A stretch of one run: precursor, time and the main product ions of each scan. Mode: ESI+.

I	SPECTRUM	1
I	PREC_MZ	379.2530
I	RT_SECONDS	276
89.060, 7
135.005, 6
143.096, 6
152.953, 6
161.012, 9
174.011, 8
182.952, 6
193.054, 35
209.050, 100
209.085, 6
210.048, 20
211.047, 8
213.165, 9
229.001, 6
232.075, 7
293.141, 14
294.142, 7
295.156, 7

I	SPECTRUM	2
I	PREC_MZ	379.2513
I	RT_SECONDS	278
95.087, 8
105.075, 8
124.036, 8
125.881, 7
162.996, 7
193.052, 30
204.094, 12
209.049, 100
210.048, 28
211.044, 16
211.063, 8
227.063, 9
272.254, 9
293.141, 18
294.839, 8
346.330, 10
377.286, 9
379.254, 10

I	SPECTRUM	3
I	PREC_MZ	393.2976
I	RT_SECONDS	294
92.970, 5
112.124, 5
115.952, 5
121.027, 13
131.938, 5
135.122, 6
149.023, 100
150.026, 16
163.151, 5
179.010, 5
201.167, 5
206.089, 5
209.048, 18
293.142, 9
311.172, 7
329.174, 12
347.187, 14
393.296, 34

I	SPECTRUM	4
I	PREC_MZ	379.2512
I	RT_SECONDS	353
109.105, 14
111.122, 13
159.115, 17
171.060, 12
193.051, 56
194.055, 13
199.056, 11
209.047, 100
210.048, 32
211.047, 22
220.051, 16
221.035, 11
228.185, 12
230.862, 12
271.183, 12
293.142, 28
324.238, 13
331.219, 15

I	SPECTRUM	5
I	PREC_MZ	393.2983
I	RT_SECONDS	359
93.071, 5
107.981, 5
121.027, 8
139.148, 5
149.024, 100
150.028, 19
187.150, 5
193.053, 5
209.049, 6
239.054, 5
282.285, 5
291.922, 5
311.180, 5
330.179, 5
331.220, 6
347.188, 6
373.146, 5
393.297, 24

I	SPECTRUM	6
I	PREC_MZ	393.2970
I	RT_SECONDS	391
105.073, 5
106.944, 5
149.023, 100
150.027, 7
200.855, 5
209.051, 11
210.141, 6
224.944, 5
247.092, 5
267.095, 5
307.138, 8
325.150, 7
329.172, 6
332.145, 5
347.187, 11
359.236, 5
391.328, 5
393.297, 39

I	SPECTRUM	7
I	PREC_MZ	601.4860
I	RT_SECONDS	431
164.986, 20
179.002, 55
180.982, 23
194.998, 50
196.978, 37
197.015, 37
198.991, 39
200.993, 19
210.993, 37
213.009, 28
214.991, 63
229.005, 91
230.005, 18
230.979, 20
247.007, 21
281.108, 27
282.107, 27
601.487, 100

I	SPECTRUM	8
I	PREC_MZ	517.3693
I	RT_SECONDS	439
177.116, 8
227.878, 8
265.089, 8
272.955, 9
307.150, 8
319.831, 8
324.960, 8
328.186, 8
329.347, 7
331.216, 7
332.954, 7
344.981, 9
363.241, 9
379.448, 9
393.295, 9
395.147, 9
429.170, 8
517.370, 100

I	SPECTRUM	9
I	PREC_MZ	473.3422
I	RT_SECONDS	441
149.024, 9
161.016, 9
172.915, 9
179.004, 15
183.018, 9
207.063, 12
223.065, 9
224.058, 11
238.953, 10
249.114, 11
269.965, 16
315.278, 9
337.195, 9
347.246, 9
402.821, 9
449.923, 9
454.391, 10
473.342, 100

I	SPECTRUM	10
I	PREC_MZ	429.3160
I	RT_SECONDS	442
91.057, 6
107.087, 7
133.100, 6
135.115, 15
155.069, 6
164.924, 6
180.976, 7
197.010, 9
211.154, 8
229.000, 7
242.073, 7
247.085, 6
282.179, 6
311.292, 10
324.318, 7
343.220, 6
361.182, 7
429.316, 100

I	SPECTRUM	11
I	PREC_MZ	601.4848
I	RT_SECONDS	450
164.984, 26
179.001, 37
180.005, 20
180.978, 18
194.997, 46
196.978, 32
197.012, 48
198.989, 23
210.991, 33
213.006, 50
214.986, 30
229.002, 48
231.015, 18
233.994, 17
247.014, 31
267.092, 29
281.106, 23
601.486, 100

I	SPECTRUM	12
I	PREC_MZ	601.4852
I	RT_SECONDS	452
164.986, 39
179.002, 34
180.980, 19
194.996, 71
196.977, 18
197.011, 66
198.992, 28
210.993, 36
213.006, 62
214.986, 45
215.012, 20
229.003, 100
230.001, 22
230.980, 20
247.010, 35
267.090, 18
281.104, 45
601.485, 88

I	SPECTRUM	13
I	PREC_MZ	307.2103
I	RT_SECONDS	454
77.036, 12
118.995, 12
121.012, 47
122.990, 13
137.007, 73
138.007, 25
139.020, 12
143.090, 13
153.004, 43
155.018, 39
156.017, 32
164.001, 14
167.083, 13
170.111, 13
171.014, 100
186.007, 12
194.130, 13
225.033, 15

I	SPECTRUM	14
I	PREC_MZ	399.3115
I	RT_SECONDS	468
81.070, 13
95.084, 8
119.083, 7
121.969, 7
149.099, 6
156.139, 8
161.099, 8
165.057, 7
181.094, 7
197.904, 6
205.043, 6
228.995, 6
244.019, 7
294.152, 7
379.317, 10
381.313, 6
397.327, 6
399.312, 100

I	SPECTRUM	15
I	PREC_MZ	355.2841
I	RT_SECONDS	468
82.067, 15
93.074, 22
99.067, 33
112.969, 14
122.935, 20
124.088, 16
124.119, 17
131.971, 15
135.118, 16
140.158, 17
190.107, 14
197.016, 13
242.116, 14
279.190, 13
303.188, 20
321.216, 14
353.277, 14
355.284, 100

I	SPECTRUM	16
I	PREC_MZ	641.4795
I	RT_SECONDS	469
116.053, 13
137.008, 56
153.005, 15
155.020, 25
164.918, 17
171.014, 39
194.996, 20
199.009, 15
213.011, 15
229.003, 15
391.303, 34
392.306, 17
601.491, 30
602.405, 13
602.490, 20
603.481, 27
604.492, 20
641.478, 100

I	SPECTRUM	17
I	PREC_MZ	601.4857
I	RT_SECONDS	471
164.985, 33
179.001, 81
180.981, 29
194.997, 55
195.999, 20
196.976, 29
197.012, 78
198.011, 24
198.993, 44
210.992, 43
213.008, 70
214.010, 20
214.987, 43
229.002, 94
247.012, 33
267.090, 42
281.105, 19
601.485, 100

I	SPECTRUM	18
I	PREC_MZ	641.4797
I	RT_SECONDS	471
85.105, 10
121.014, 21
137.008, 25
138.014, 9
153.009, 18
155.020, 12
171.017, 36
178.998, 15
198.869, 9
214.010, 11
247.013, 10
373.296, 9
391.303, 21
601.485, 34
602.488, 13
603.485, 13
603.576, 10
641.480, 100

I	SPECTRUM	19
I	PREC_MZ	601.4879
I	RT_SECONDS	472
164.987, 13
179.002, 47
180.984, 17
194.996, 57
196.001, 13
196.979, 21
197.013, 34
198.993, 23
210.992, 31
213.008, 58
214.987, 30
229.003, 100
230.003, 14
231.008, 15
247.013, 29
267.090, 22
281.106, 19
601.487, 72

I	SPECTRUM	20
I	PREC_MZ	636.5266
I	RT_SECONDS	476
164.985, 19
194.998, 39
197.011, 23
210.996, 14
213.005, 27
214.986, 23
229.002, 34
230.001, 22
232.997, 16
247.014, 20
267.086, 16
281.105, 21
282.111, 14
297.099, 15
331.193, 12
601.483, 100
602.484, 38
603.483, 26

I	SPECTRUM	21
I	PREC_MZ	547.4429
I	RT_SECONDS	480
82.946, 13
168.117, 9
175.006, 10
193.053, 18
194.051, 13
209.049, 100
210.053, 21
211.055, 16
213.014, 10
229.271, 10
277.155, 10
293.143, 32
294.140, 10
295.147, 9
444.955, 9
461.336, 19
526.307, 9
547.439, 10

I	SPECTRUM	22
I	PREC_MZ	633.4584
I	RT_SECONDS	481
115.074, 6
179.001, 10
195.003, 7
196.981, 7
197.012, 13
210.992, 7
213.007, 9
229.005, 16
247.014, 7
249.083, 9
267.098, 7
283.090, 9
297.100, 5
299.085, 6
436.284, 7
601.489, 50
602.498, 11
633.457, 100

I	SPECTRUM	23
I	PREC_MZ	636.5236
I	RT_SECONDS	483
179.001, 9
180.981, 12
194.995, 14
197.010, 30
198.993, 9
210.991, 13
213.007, 16
214.987, 13
229.004, 34
249.082, 16
268.096, 11
281.105, 11
283.089, 12
601.484, 100
602.489, 55
603.489, 33
633.458, 15
634.459, 23

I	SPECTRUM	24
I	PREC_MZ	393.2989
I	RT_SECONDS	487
109.108, 9
117.072, 8
119.090, 10
136.987, 9
137.124, 9
145.101, 13
149.025, 100
150.028, 10
151.028, 9
183.952, 10
186.897, 8
223.112, 8
257.111, 9
268.956, 8
281.174, 11
327.165, 12
348.235, 9
393.297, 34

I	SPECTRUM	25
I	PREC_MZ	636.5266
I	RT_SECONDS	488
179.003, 23
180.982, 11
195.000, 25
197.015, 23
210.991, 14
213.008, 32
214.988, 31
229.003, 21
230.004, 14
231.021, 14
233.997, 11
247.016, 18
281.103, 16
282.107, 14
297.102, 10
601.488, 100
602.490, 59
603.487, 36

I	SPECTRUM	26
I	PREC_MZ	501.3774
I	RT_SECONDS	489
90.976, 7
120.866, 8
131.104, 9
135.113, 8
144.053, 7
157.071, 8
158.963, 8
170.037, 7
186.991, 7
191.020, 8
219.174, 11
233.191, 9
241.058, 7
315.188, 8
339.222, 16
360.312, 8
399.198, 7
501.375, 100

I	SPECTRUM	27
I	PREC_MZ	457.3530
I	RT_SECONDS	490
98.096, 5
109.087, 5
119.951, 5
140.144, 11
157.102, 5
161.131, 5
186.102, 5
187.074, 5
216.970, 6
246.004, 5
270.883, 5
286.089, 6
318.207, 5
339.752, 5
341.072, 5
360.797, 5
438.785, 5
457.353, 100

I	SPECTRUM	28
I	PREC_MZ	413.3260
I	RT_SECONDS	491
93.070, 7
97.102, 9
98.917, 6
107.086, 6
108.091, 10
111.121, 6
122.107, 6
140.143, 9
149.096, 6
151.147, 6
153.192, 6
161.133, 8
194.110, 6
211.006, 5
299.143, 6
301.140, 7
328.178, 6
413.326, 100

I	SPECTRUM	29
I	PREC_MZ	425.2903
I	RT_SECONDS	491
90.980, 7
95.084, 6
107.085, 7
124.041, 7
137.148, 6
149.098, 7
149.131, 14
173.105, 8
181.887, 7
184.889, 7
189.006, 6
201.132, 6
217.190, 6
285.807, 7
309.135, 7
354.174, 6
360.185, 6
425.289, 100

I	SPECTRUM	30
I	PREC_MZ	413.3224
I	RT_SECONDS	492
62.075, 11
105.072, 11
109.066, 10
121.063, 12
126.139, 11
135.881, 12
140.142, 20
145.095, 11
149.131, 10
153.051, 11
173.127, 11
180.011, 11
301.141, 29
322.286, 10
370.208, 10
397.382, 11
411.357, 18
413.322, 100

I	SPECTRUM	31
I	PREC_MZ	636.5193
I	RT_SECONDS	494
179.001, 28
194.997, 25
196.976, 12
197.012, 19
198.992, 12
210.991, 15
213.005, 26
214.986, 12
217.003, 12
229.004, 18
230.001, 15
230.998, 12
281.103, 13
283.081, 13
297.093, 11
601.484, 100
602.483, 79
603.475, 17

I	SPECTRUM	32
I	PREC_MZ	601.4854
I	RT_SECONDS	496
164.985, 22
179.001, 60
180.981, 26
194.996, 56
197.012, 64
198.012, 18
198.992, 20
210.990, 34
213.007, 69
214.007, 15
214.988, 33
229.002, 100
232.998, 23
247.012, 32
267.090, 39
281.105, 19
283.085, 16
601.485, 91

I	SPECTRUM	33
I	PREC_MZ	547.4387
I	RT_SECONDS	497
175.113, 5
193.054, 33
194.053, 8
209.048, 100
210.045, 17
210.076, 6
211.057, 21
225.048, 8
254.832, 5
255.894, 5
268.316, 6
277.150, 12
293.140, 11
461.327, 18
462.340, 8
466.177, 6
529.426, 6
547.433, 15

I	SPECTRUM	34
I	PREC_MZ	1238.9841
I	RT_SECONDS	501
197.011, 3
601.489, 100
602.492, 43
603.491, 30
604.490, 4
641.457, 4

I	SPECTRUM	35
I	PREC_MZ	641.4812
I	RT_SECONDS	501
121.014, 26
137.009, 44
153.005, 24
155.025, 19
171.014, 55
178.997, 7
180.997, 6
197.014, 9
213.007, 10
229.003, 12
282.105, 9
391.308, 31
392.308, 14
601.484, 22
602.496, 13
603.489, 13
604.497, 12
641.480, 100

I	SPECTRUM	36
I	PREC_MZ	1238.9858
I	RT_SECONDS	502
179.001, 4
267.089, 3
281.110, 5
284.086, 3
579.621, 3
601.489, 100
602.487, 42
603.490, 19
604.489, 5
634.118, 3
745.574, 3

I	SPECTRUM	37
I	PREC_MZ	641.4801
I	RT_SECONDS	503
121.014, 30
153.005, 30
155.019, 17
171.015, 62
172.015, 17
196.987, 17
197.014, 13
198.009, 16
213.010, 28
214.992, 14
229.001, 20
230.002, 14
391.306, 49
392.315, 14
601.486, 40
602.485, 38
603.490, 34
641.480, 100

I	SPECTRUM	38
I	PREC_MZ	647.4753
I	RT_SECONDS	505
121.014, 16
137.011, 50
153.004, 20
154.003, 18
155.020, 18
156.018, 14
171.014, 26
173.012, 14
230.127, 14
247.010, 15
391.306, 17
392.310, 34
603.495, 18
604.486, 15
644.594, 24
644.644, 13
645.593, 13
647.477, 100

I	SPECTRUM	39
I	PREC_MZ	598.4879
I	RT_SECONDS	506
164.987, 31
179.002, 68
180.980, 39
194.996, 81
196.977, 32
197.013, 73
198.993, 31
210.991, 50
213.007, 86
214.008, 17
214.987, 55
229.002, 100
232.996, 31
247.013, 36
267.091, 36
281.105, 23
283.085, 16
435.275, 15

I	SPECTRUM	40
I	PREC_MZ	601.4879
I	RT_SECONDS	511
164.986, 26
179.003, 59
180.001, 14
180.982, 31
194.997, 65
195.997, 13
196.977, 19
197.012, 60
198.993, 35
210.992, 34
213.007, 65
214.987, 55
229.003, 93
230.002, 17
247.013, 29
267.091, 26
281.108, 20
601.486, 100

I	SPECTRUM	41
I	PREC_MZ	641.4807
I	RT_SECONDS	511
121.015, 2
137.008, 5
153.005, 3
171.014, 5
197.010, 2
198.995, 1
213.006, 3
214.991, 2
229.003, 3
267.092, 2
283.082, 1
391.307, 4
407.296, 1
601.486, 7
602.490, 4
603.486, 3
604.492, 2
641.480, 100

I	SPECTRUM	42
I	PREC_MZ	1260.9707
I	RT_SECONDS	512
641.481, 100
642.483, 51
643.481, 22
644.482, 6

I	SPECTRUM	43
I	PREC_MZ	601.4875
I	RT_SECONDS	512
164.986, 23
179.002, 54
180.981, 30
194.997, 69
196.977, 17
197.013, 68
198.012, 15
198.992, 27
210.992, 36
213.007, 69
214.987, 50
229.002, 98
232.997, 15
247.013, 26
267.090, 27
281.107, 22
283.086, 16
601.486, 100

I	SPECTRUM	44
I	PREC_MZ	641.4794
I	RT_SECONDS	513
121.014, 8
137.009, 9
153.005, 11
155.019, 6
171.015, 14
194.997, 6
197.011, 8
213.008, 8
214.988, 7
229.002, 8
267.089, 5
391.308, 12
392.310, 5
601.486, 31
602.487, 12
603.488, 8
604.484, 5
641.479, 100

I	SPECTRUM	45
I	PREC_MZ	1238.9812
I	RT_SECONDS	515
194.997, 3
213.008, 4
601.485, 100
602.487, 55
603.483, 22
604.484, 5

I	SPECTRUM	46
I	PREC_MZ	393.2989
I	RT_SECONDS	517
116.973, 15
143.003, 15
145.014, 13
149.024, 100
157.024, 13
173.010, 18
174.992, 13
184.986, 13
185.012, 13
189.008, 16
191.021, 17
203.025, 13
227.055, 15
309.150, 13
325.148, 14
347.189, 15
367.206, 13
393.297, 71

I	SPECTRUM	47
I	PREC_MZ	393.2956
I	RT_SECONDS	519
115.961, 13
142.999, 23
149.023, 100
151.035, 10
152.969, 11
156.978, 12
158.998, 14
167.033, 16
170.998, 22
173.012, 16
174.990, 23
189.005, 26
199.024, 13
299.800, 10
309.158, 10
327.160, 19
347.733, 10
393.295, 50

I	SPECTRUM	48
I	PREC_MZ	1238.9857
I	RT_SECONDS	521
281.107, 3
601.484, 100
602.486, 60
603.485, 25
604.482, 8

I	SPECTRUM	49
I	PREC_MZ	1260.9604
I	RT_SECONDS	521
601.483, 44
602.487, 26
603.482, 13
604.486, 4
641.476, 100
642.479, 63
643.475, 31
644.482, 5

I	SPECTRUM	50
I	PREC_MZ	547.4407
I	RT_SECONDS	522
160.979, 4
193.055, 31
194.056, 10
195.053, 6
209.049, 100
210.048, 21
211.056, 13
277.148, 7
278.155, 4
293.144, 26
294.143, 4
296.141, 4
347.248, 4
461.325, 8
462.334, 8
463.344, 6
529.432, 4
547.438, 12

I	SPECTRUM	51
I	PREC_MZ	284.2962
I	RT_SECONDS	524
102.092, 16
109.101, 10
119.072, 11
124.127, 11
134.095, 12
147.080, 13
169.100, 12
187.152, 10
208.885, 18
210.889, 13
218.866, 15
220.867, 20
221.861, 11
222.139, 10
228.896, 29
241.127, 15
251.118, 11
284.297, 100

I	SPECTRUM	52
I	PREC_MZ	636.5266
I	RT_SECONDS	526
179.002, 23
180.002, 11
194.999, 27
197.014, 22
198.014, 9
198.993, 10
210.993, 19
213.009, 26
214.988, 20
229.003, 30
247.015, 18
267.092, 14
268.095, 9
281.109, 13
435.284, 8
601.489, 100
602.492, 71
603.490, 26

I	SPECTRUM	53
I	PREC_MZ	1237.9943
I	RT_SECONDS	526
197.018, 4
267.093, 3
281.108, 4
601.489, 100
602.492, 50
603.491, 19
604.490, 5

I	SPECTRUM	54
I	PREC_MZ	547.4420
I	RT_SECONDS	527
193.055, 44
194.055, 9
195.056, 5
209.050, 100
210.051, 24
211.052, 11
211.061, 12
224.961, 4
225.042, 7
277.150, 10
293.145, 31
294.144, 10
295.151, 8
297.824, 5
461.334, 7
462.335, 5
464.342, 4
547.443, 17

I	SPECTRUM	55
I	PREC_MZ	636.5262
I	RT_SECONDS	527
179.002, 16
180.984, 8
194.997, 11
197.013, 18
198.992, 11
210.993, 11
213.009, 18
214.990, 9
229.002, 32
247.012, 6
249.078, 8
267.092, 16
281.107, 8
282.107, 8
283.086, 11
601.487, 100
602.490, 40
603.491, 16

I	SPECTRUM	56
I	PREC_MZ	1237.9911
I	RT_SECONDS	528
281.109, 3
601.490, 100
602.491, 57
603.491, 19
604.495, 4

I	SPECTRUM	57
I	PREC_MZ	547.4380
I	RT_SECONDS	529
193.053, 34
194.051, 8
195.049, 6
209.049, 100
210.052, 25
211.046, 11
211.061, 13
212.056, 5
225.042, 4
256.974, 4
277.146, 4
293.141, 14
295.158, 5
325.044, 4
461.327, 9
462.334, 6
463.348, 5
547.438, 8

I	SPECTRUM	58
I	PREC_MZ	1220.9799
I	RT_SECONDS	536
147.121, 10
281.105, 11
297.102, 9
315.308, 11
339.095, 8
425.201, 9
475.410, 12
593.366, 10
601.487, 100
602.491, 62
603.492, 18
604.491, 9
745.588, 18
747.576, 11
748.566, 15
769.678, 12
913.778, 11
915.747, 11

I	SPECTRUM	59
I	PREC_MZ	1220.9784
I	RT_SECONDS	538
147.122, 12
228.998, 9
281.110, 12
315.306, 12
339.090, 8
433.289, 10
434.293, 9
475.410, 9
476.398, 9
601.485, 100
602.488, 60
603.484, 28
677.478, 8
678.488, 12
745.580, 13
747.565, 14
749.557, 16
915.750, 14

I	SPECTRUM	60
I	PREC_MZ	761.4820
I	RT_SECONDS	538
133.087, 20
173.128, 20
247.018, 19
288.190, 19
393.299, 25
394.303, 25
433.302, 24
493.125, 42
602.480, 20
603.478, 22
641.475, 21
642.484, 31
665.318, 19
717.400, 22
731.374, 39
758.516, 20
759.486, 25
761.483, 100

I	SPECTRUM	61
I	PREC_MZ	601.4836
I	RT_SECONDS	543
164.985, 21
179.000, 67
180.980, 35
194.996, 80
196.976, 23
197.011, 73
198.991, 35
210.991, 40
213.006, 74
214.007, 15
214.985, 49
229.001, 98
230.001, 17
247.011, 30
267.089, 30
281.104, 25
283.084, 14
601.484, 100

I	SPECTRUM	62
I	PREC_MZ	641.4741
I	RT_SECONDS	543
121.014, 17
137.008, 33
153.003, 20
155.019, 16
171.015, 39
179.001, 19
194.994, 15
197.011, 20
210.993, 14
213.004, 17
214.987, 15
229.001, 25
267.089, 13
391.305, 28
601.482, 78
602.485, 36
603.480, 36
641.474, 100

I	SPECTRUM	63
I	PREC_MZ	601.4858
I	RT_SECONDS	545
164.985, 24
179.001, 65
180.981, 30
194.996, 68
196.977, 21
197.012, 64
198.992, 33
210.991, 36
213.007, 74
214.007, 15
214.987, 44
229.002, 84
230.002, 16
232.997, 14
247.013, 28
267.090, 27
281.105, 23
601.484, 100

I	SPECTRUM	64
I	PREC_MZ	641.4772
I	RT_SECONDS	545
121.015, 22
137.008, 26
153.005, 38
155.020, 22
171.014, 73
179.002, 19
194.996, 18
197.011, 34
198.989, 18
213.007, 34
214.986, 19
229.002, 44
267.087, 16
391.305, 34
601.484, 97
602.489, 63
603.485, 29
641.476, 100

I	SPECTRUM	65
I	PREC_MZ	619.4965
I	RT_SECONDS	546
179.001, 34
180.981, 19
194.997, 29
197.011, 35
198.991, 13
210.992, 19
213.006, 39
214.006, 10
214.987, 25
229.001, 57
230.004, 10
232.996, 10
247.012, 15
267.091, 24
281.105, 17
601.483, 100
602.486, 56
603.484, 31

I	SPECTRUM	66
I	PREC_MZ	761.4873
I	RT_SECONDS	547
99.041, 15
169.056, 17
281.105, 16
327.100, 17
393.296, 32
409.167, 25
410.183, 16
433.305, 30
494.127, 17
497.300, 18
548.238, 19
629.315, 19
641.475, 38
649.349, 20
663.301, 15
732.391, 19
759.716, 17
761.488, 100

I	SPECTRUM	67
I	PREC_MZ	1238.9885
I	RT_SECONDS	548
281.105, 5
601.487, 100
602.490, 52
603.488, 25
604.490, 6

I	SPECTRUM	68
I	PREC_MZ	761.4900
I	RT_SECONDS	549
263.093, 16
267.091, 17
321.238, 15
339.089, 15
365.342, 17
393.298, 31
433.301, 17
434.310, 14
493.122, 13
499.219, 12
601.481, 29
602.489, 14
629.317, 16
641.484, 14
643.466, 20
661.310, 15
731.394, 20
761.488, 100

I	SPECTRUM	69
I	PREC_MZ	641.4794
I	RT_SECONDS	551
121.013, 3
153.003, 3
171.013, 3
179.002, 5
194.997, 6
197.011, 6
210.990, 3
213.007, 7
214.988, 5
229.002, 7
267.090, 4
281.108, 5
391.304, 4
601.486, 22
602.487, 13
603.488, 7
604.485, 3
641.478, 100

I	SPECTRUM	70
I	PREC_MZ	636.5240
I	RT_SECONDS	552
164.985, 9
179.000, 19
180.982, 10
194.996, 16
197.011, 34
210.990, 18
213.007, 26
214.987, 20
229.002, 33
230.001, 10
247.012, 9
263.095, 8
267.087, 20
281.107, 16
601.488, 100
602.489, 64
603.488, 29
604.494, 8

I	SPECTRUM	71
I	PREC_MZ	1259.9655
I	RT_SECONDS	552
601.485, 7
641.479, 100
642.481, 44
643.480, 21
644.481, 6

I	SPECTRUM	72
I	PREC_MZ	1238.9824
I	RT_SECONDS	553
281.107, 4
601.483, 100
602.486, 44
603.485, 26
604.486, 8

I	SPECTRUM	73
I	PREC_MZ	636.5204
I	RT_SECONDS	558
164.987, 6
179.001, 12
180.979, 7
194.995, 24
196.974, 7
197.012, 21
198.992, 8
210.993, 9
213.008, 12
214.987, 11
229.001, 33
247.010, 13
267.090, 19
281.104, 15
601.482, 100
602.485, 63
603.485, 29
604.482, 11

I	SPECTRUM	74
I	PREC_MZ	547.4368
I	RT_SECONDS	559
193.054, 24
194.053, 7
209.047, 100
210.049, 14
211.055, 6
277.146, 5
293.142, 24
294.147, 4
295.146, 4
461.327, 12
462.321, 7
463.340, 6
504.538, 3
529.422, 4
547.434, 11

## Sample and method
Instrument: maXis
Run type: blank
Method: maXis, positive mode
Data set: 137 Standards maXis No Background Positive
Accession: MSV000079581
